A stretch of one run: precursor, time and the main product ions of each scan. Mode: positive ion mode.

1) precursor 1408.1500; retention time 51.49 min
704.7852(100)
703.8588(84)
887.8864(73)
886.9204(51)
705.7471(22)
888.8424(20)
718.8250(4)
717.8247(3)
686.8431(3)
685.8389(3)
807.9077(2)
367.2690(1)

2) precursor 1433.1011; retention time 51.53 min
913.8146(100)
730.7566(71)
703.8671(56)
744.7971(10)
914.7684(3)
717.9556(2)
685.8176(2)
702.8883(2)
731.7435(2)
886.8126(2)
833.8792(2)
1374.4139(1)

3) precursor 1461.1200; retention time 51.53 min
940.9084(100)
757.8226(73)
939.8995(70)
756.8057(53)
704.8542(44)
703.8463(43)
941.9042(27)
758.8066(17)
705.8060(10)
771.8289(6)
770.8254(6)
730.8777(6)
718.9446(3)
717.9121(2)

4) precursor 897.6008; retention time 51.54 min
756.9095(100)
880.0184(90)
781.1212(62)
879.3331(53)
703.8401(50)
838.0190(49)
865.9142(32)
838.9167(29)
559.5124(26)
642.0348(22)
881.1206(21)
612.7117(20)
785.2184(20)
712.7909(20)

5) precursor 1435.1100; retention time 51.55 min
914.8759(100)
913.8767(71)
731.7819(68)
730.7885(59)
703.8293(50)
704.8036(49)
915.8838(30)
732.7681(19)
705.8110(10)
744.8326(7)
745.8452(7)
718.8198(3)
717.8372(3)
887.9607(2)

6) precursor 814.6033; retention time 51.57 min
629.9082(100)
756.8478(33)
184.1528(26)
628.8076(16)
796.9810(16)
627.8272(12)
754.8494(8)
752.2192(7)
703.9313(6)
630.9365(6)
656.8054(5)
717.0331(5)
487.5347(5)
782.9811(4)

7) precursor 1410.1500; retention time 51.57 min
184.0732(100)
185.0768(23)
186.0775(11)
124.9999(6)
187.0797(2)
104.1075(2)
1297.3564(2)
98.9842(1)
1268.7205(1)
1262.4355(1)

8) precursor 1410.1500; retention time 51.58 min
705.8439(100)
704.7999(72)
888.9178(65)
706.8225(60)
889.9325(60)
887.9210(49)
703.8006(32)
890.8911(25)
707.7910(13)
886.8336(11)
687.7975(7)
718.9131(3)
686.8749(2)
688.6089(2)

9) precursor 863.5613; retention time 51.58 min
845.9521(100)
521.6362(25)
603.7524(19)
732.8241(10)
520.6938(9)
731.9052(7)
539.7418(6)
538.5602(4)
846.8772(4)
705.0055(3)
607.5746(3)
746.8245(2)
705.7968(2)
701.7788(2)

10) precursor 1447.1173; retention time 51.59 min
927.8881(100)
744.7834(84)
703.7628(61)
758.7756(8)
927.1799(8)
744.1404(5)
717.7953(2)
742.8662(2)
868.9034(2)
685.8267(2)
704.7354(2)
847.9401(2)
1388.4978(1)
690.6609(1)

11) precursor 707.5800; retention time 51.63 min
184.0732(100)
186.0775(48)
185.0768(42)
187.0809(12)
124.9994(4)
104.1068(2)
188.0824(2)

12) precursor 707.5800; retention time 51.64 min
184.1359(100)
185.1231(49)
186.1860(44)
688.7499(22)
689.8801(12)
187.1508(9)
686.8973(2)
651.7778(1)

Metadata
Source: Homo sapiens
Instrument: LTQ Orbitrap Velos
Time: 48 h
Material: primary human airway epithelial cells
Treatment: icMERS-CoV infection
Method: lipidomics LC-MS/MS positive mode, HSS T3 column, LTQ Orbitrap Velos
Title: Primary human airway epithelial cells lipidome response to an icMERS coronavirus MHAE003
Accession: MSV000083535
